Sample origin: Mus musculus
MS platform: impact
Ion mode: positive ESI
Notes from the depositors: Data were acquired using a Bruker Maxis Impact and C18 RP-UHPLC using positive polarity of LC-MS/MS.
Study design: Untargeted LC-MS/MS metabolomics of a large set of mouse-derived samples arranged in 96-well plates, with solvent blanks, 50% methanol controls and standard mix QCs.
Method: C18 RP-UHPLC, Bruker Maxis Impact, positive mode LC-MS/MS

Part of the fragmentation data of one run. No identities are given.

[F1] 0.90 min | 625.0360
393.9693 2
413.9758 2
415.9716 2
455.9868 2
475.9935 3
477.9888 4
540.0061 11
558.0169 3
622.0290 100
623.0320 18

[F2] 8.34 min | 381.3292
111.0358 15
127.0301 8
129.0468 28
131.0251 5
145.0411 20
347.2919 5
363.3189 13
364.3213 8
365.3010 6
381.3291 100

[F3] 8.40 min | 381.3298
111.0369 11
127.0301 8
129.0472 27
145.0428 14
347.2891 4
363.3182 18
364.3176 7
365.2930 4
365.3174 4
381.3299 100

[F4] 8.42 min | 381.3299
111.0362 13
127.0322 7
129.0464 30
131.0246 3
145.0423 13
348.2908 4
363.3174 19
364.3219 7
365.2985 7
381.3286 100

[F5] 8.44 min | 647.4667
310.1701 5
328.1792 11
329.1775 9
346.1926 18
347.1885 6
647.4722 100

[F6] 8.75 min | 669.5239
311.2963 11
339.2261 60
340.2295 24
415.2286 9
507.4170 50
508.4166 21
601.4826 7
653.4914 6
654.4941 8
669.5258 100

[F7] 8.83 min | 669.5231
311.2962 8
339.2271 47
340.2310 13
415.2242 6
507.4165 42
508.4162 13
509.4220 12
653.4924 7
654.4976 5
669.5241 100

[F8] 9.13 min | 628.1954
223.0637 58
225.0417 36
281.0495 25
285.0109 39
299.0607 62
355.0699 100
356.0707 30
357.0710 20
359.0288 21
371.1027 21

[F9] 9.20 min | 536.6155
282.2804 10
283.2806 4
284.3331 5
299.3045 6
536.6138 100

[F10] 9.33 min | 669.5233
311.2949 7
339.2277 40
340.2276 7
341.2228 6
415.2320 5
507.4147 38
508.4164 19
653.4929 8
654.4977 5
669.5244 100

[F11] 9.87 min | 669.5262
311.2892 8
339.2253 40
340.2256 22
415.2263 5
507.4156 36
508.4243 17
583.4167 5
653.4835 6
654.4985 6
669.5237 100

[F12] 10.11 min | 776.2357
223.0631 35
281.0517 23
285.0079 21
299.0614 34
355.0695 100
356.0710 35
357.0641 15
359.0260 34
371.1018 41
429.0893 20

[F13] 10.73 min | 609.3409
606.4282 5
607.4161 7
609.3414 100

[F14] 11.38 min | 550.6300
550.6284 100

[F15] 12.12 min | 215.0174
129.0455 11
148.9755 65
150.9734 27
158.9700 24
160.9712 7
162.9910 100
163.9941 6
164.9896 56
172.9863 43
174.9858 28
